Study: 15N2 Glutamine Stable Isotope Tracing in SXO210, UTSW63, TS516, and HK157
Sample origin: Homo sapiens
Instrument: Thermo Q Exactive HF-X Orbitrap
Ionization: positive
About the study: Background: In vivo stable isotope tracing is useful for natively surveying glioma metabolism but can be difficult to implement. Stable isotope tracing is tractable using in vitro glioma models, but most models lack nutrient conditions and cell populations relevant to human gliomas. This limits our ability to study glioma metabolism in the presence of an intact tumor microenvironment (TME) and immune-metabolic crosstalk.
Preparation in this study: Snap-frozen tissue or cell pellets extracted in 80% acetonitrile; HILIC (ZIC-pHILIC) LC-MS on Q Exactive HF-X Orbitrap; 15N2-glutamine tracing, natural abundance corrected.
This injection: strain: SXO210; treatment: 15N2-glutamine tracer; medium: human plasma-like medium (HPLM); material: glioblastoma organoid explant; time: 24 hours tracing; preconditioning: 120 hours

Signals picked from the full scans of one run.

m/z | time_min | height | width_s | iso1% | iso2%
393.947 | 14.07 | 4.6e4 | 16 | - | -
385.152 | 14.09 | 2.8e5 | 189 | - | -
147.076 | 14.09 | 5.8e4 | 38 | - | -
94.065 | 14.09 | 5.4e4 | 18 | - | -
127.050 | 14.09 | 5.1e4 | 31 | - | -
198.124 | 14.09 | 5.0e4 | 13 | - | -
351.937 | 14.11 | 1.5e5 | 61 | - | -
239.138 | 14.11 | 6.1e4 | 44 | - | -
352.971 | 14.11 | 5.1e4 | 28 | - | -
332.047 | 14.11 | 4.7e4 | 27 | - | -
124.087 | 14.13 | 2.9e5 | 8 | - | -
334.960 | 14.13 | 6.6e4 | 25 | - | -
74.061 | 14.13 | 5.7e4 | 6 | - | -
265.007 | 14.13 | 5.2e4 | 24 | - | -
262.977 | 14.13 | 4.4e4 | 24 | - | -
214.099 | 14.15 | 1.2e5 | 49 | - | -
117.066 | 14.15 | 5.5e4 | 17 | - | -
172.116 | 14.17 | 1.0e5 | 10 | - | -
256.983 | 14.17 | 6.3e4 | 22 | - | -
239.094 | 14.19 | 3.4e5 | 188 | - | -
275.977 | 14.19 | 2.5e5 | 84 | - | -
375.936 | 14.19 | 2.1e5 | 89 | - | -
365.206 | 14.19 | 1.0e5 | 67 | - | -
212.107 | 14.19 | 6.5e4 | 21 | - | -
340.950 | 14.19 | 5.9e4 | 25 | - | -
113.107 | 14.19 | 4.5e4 | 24 | - | -
139.112 | 14.19 | 4.4e4 | 50 | - | -
429.087 | 14.21 | 6.5e5 | 234 | - | -
295.102 | 14.21 | 2.9e5 | 62 | - | -
369.121 | 14.21 | 2.3e5 | 140 | - | -
143.039 | 14.21 | 1.3e5 | 42 | - | -
224.063 | 14.21 | 7.1e4 | 22 | - | -
371.117 | 14.21 | 5.4e4 | 12 | - | -
213.123 | 14.21 | 5.2e4 | 31 | - | -
300.469 | 14.21 | 4.5e4 | 37 | - | -
248.169 | 14.23 | 4.8e4 | 22 | - | -
104.016 | 14.25 | 2.5e5 | 62 | - | -
212.152 | 14.25 | 1.3e5 | 18 | - | -
212.120 | 14.25 | 6.3e4 | 16 | - | -
466.140 | 14.25 | 5.3e4 | 18 | - | -
106.086 | 14.27 | 1.4e6 | 74 | - | -
171.113 | 14.27 | 1.2e6 | 22 | - | -
74.096 | 14.27 | 1.2e6 | 6 | - | -
212.100 | 14.27 | 4.7e5 | 12 | - | -
212.101 | 14.27 | 2.9e5 | 23 | - | -
448.115 | 14.27 | 1.2e5 | 31 | - | -
246.206 | 14.27 | 1.1e5 | 17 | - | -
216.011 | 14.27 | 8.6e4 | 22 | - | -
236.149 | 14.27 | 7.1e4 | 21 | - | -
143.040 | 14.27 | 6.9e4 | 10 | - | -
217.082 | 14.27 | 6.4e4 | 28 | - | -
236.072 | 14.27 | 6.3e4 | 16 | - | -
110.060 | 14.27 | 6.0e4 | 17 | - | -
200.128 | 14.27 | 5.6e4 | 18 | - | -
188.128 | 14.27 | 5.5e4 | 7 | - | -
166.086 | 14.27 | 5.2e4 | 31 | - | -
227.183 | 14.27 | 5.0e4 | 9 | - | -
297.159 | 14.27 | 4.5e4 | 27 | - | -
124.087 | 14.28 | 3.9e5 | 17 | - | -
227.060 | 14.28 | 3.4e5 | 88 | - | -
212.164 | 14.28 | 1.0e5 | 21 | - | -
111.092 | 14.28 | 6.4e4 | 54 | - | -
98.060 | 14.28 | 5.4e4 | 32 | - | -
129.102 | 14.28 | 5.3e4 | 30 | - | -
418.892 | 14.28 | 5.3e4 | 51 | - | -
220.967 | 14.28 | 5.2e4 | 15 | - | -
213.093 | 14.28 | 5.0e4 | 17 | - | -
386.156 | 14.28 | 4.7e4 | 10 | - | -
225.197 | 14.30 | 1.2e5 | 13 | - | -
299.977 | 14.30 | 1.1e5 | 44 | - | -
126.055 | 14.30 | 5.6e4 | 13 | - | -
178.986 | 14.30 | 4.7e4 | 8 | - | -
446.119 | 14.32 | 5.3e5 | 174 | - | -
208.169 | 14.32 | 1.3e5 | 17 | - | -
311.133 | 14.32 | 1.2e5 | 44 | - | -
194.154 | 14.32 | 1.0e5 | 22 | - | -
170.096 | 14.32 | 5.2e4 | 36 | - | -
318.299 | 14.32 | 4.6e4 | 23 | - | -
212.038 | 14.34 | 1.1e5 | 21 | - | -
314.917 | 14.34 | 8.3e4 | 16 | - | -
134.071 | 14.34 | 5.1e4 | 49 | - | -
367.911 | 14.36 | 9.7e4 | 25 | - | -
257.149 | 14.36 | 9.0e4 | 37 | - | -
313.113 | 14.36 | 7.4e4 | 14 | - | -
124.039 | 14.36 | 6.4e4 | 12 | - | -
372.071 | 14.36 | 6.0e4 | 23 | - | -
391.283 | 14.36 | 5.7e4 | 9 | - | -
240.094 | 14.36 | 5.0e4 | 10 | - | -
449.114 | 14.36 | 4.9e4 | 16 | - | -
155.081 | 14.36 | 4.9e4 | 14 | - | -
464.142 | 14.38 | 3.9e5 | 213 | - | -
212.101 | 14.38 | 2.4e5 | 13 | - | -
502.372 | 14.38 | 1.6e5 | 17 | - | -
225.195 | 14.38 | 1.6e5 | 15 | - | -
258.022 | 14.38 | 7.2e4 | 39 | - | -
145.008 | 14.38 | 5.9e4 | 18 | - | -
137.071 | 14.38 | 5.8e4 | 32 | - | -
355.011 | 14.38 | 5.6e4 | 62 | - | -
122.092 | 14.38 | 5.4e4 | 13 | - | -
249.123 | 14.38 | 4.8e4 | 62 | - | -
150.116 | 14.38 | 4.3e4 | 10 | - | -
198.001 | 14.40 | 2.8e5 | 65 | - | -
240.011 | 14.40 | 2.1e5 | 58 | - | -
390.876 | 14.40 | 1.6e5 | 45 | - | -
311.944 | 14.40 | 7.9e4 | 9 | - | -
195.122 | 14.40 | 7.2e4 | 10 | - | -
224.128 | 14.40 | 6.3e4 | 9 | - | -
370.981 | 14.40 | 5.7e4 | 24 | - | -
190.071 | 14.40 | 5.5e4 | 107 | - | -
122.090 | 14.40 | 4.9e4 | 29 | - | -
276.962 | 14.40 | 4.8e4 | 22 | - | -
74.061 | 14.40 | 4.8e4 | 8 | - | -
468.853 | 14.42 | 1.3e5 | 91 | - | -
137.046 | 14.42 | 1.0e5 | 12 | - | -
198.123 | 14.42 | 5.4e4 | 9 | - | -
229.199 | 14.42 | 4.6e4 | 9 | - | -
171.149 | 14.44 | 1.1e6 | 9 | - | -
74.096 | 14.44 | 1.1e6 | 10 | - | -
157.170 | 14.44 | 1.1e6 | 20 | - | -
264.011 | 14.44 | 2.1e5 | 72 | - | -
298.943 | 14.44 | 1.9e5 | 70 | - | -
374.902 | 14.44 | 1.8e5 | 46 | - | -
203.060 | 14.44 | 1.7e5 | 49 | - | -
97.040 | 14.44 | 1.5e5 | 66 | - | -
188.175 | 14.44 | 1.2e5 | 51 | - | -
191.164 | 14.44 | 6.4e4 | 70 | - | -
378.900 | 14.44 | 6.3e4 | 10 | - | -
552.833 | 14.44 | 5.0e4 | 45 | - | -
418.892 | 14.44 | 4.9e4 | 6 | - | -
298.082 | 14.44 | 4.7e4 | 10 | - | -
314.146 | 14.44 | 4.6e4 | 20 | - | -
212.070 | 14.44 | 4.5e4 | 17 | - | -
462.162 | 14.44 | 4.4e4 | 10 | - | -
463.145 | 14.46 | 6.5e5 | 240 | - | -
223.063 | 14.46 | 4.3e5 | 226 | - | -
281.967 | 14.46 | 1.6e5 | 44 | - | -
403.182 | 14.46 | 1.4e5 | 6 | - | -
212.089 | 14.46 | 1.3e5 | 5 | - | -
225.197 | 14.46 | 9.3e4 | 8 | - | -
370.121 | 14.46 | 7.0e4 | 7 | - | -
145.985 | 14.46 | 5.7e4 | 21 | - | -
188.092 | 14.46 | 4.9e4 | 8 | - | -
252.048 | 14.46 | 4.7e4 | 13 | - | -
222.083 | 14.46 | 4.3e4 | 39 | - | -
149.023 | 14.48 | 1.2e6 | 34 | - | -
122.084 | 14.48 | 2.3e5 | 22 | - | -
122.107 | 14.48 | 1.3e5 | 7 | - | -
359.028 | 14.48 | 9.5e4 | 45 | - | -
257.967 | 14.48 | 9.3e4 | 5 | - | -
239.027 | 14.48 | 8.4e4 | 24 | - | -
122.085 | 14.48 | 8.2e4 | 6 | - | -
354.925 | 14.48 | 7.9e4 | 7 | - | -
454.814 | 14.48 | 7.1e4 | 14 | - | -
358.828 | 14.48 | 5.7e4 | 7 | - | -
122.093 | 14.48 | 5.5e4 | 5 | - | -
118.111 | 14.48 | 5.5e4 | 12 | - | -
364.836 | 14.48 | 5.4e4 | 5 | - | -
337.898 | 14.50 | 8.0e5 | 7 | - | -
162.034 | 14.50 | 4.1e5 | 64 | - | -
315.079 | 14.50 | 3.5e5 | 7 | - | -
122.084 | 14.50 | 2.1e5 | 10 | - | -
144.023 | 14.50 | 2.0e5 | 28 | - | -
212.102 | 14.50 | 1.8e5 | 5 | - | -
342.854 | 14.50 | 1.4e5 | 8 | - | -
235.912 | 14.50 | 9.8e4 | 6 | - | -
293.988 | 14.50 | 8.8e4 | 8 | - | -
185.050 | 14.50 | 8.0e4 | 28 | - | -
572.826 | 14.50 | 5.5e4 | 24 | - | -
213.094 | 14.50 | 5.3e4 | 9 | - | -
225.060 | 14.50 | 4.7e4 | 16 | - | -
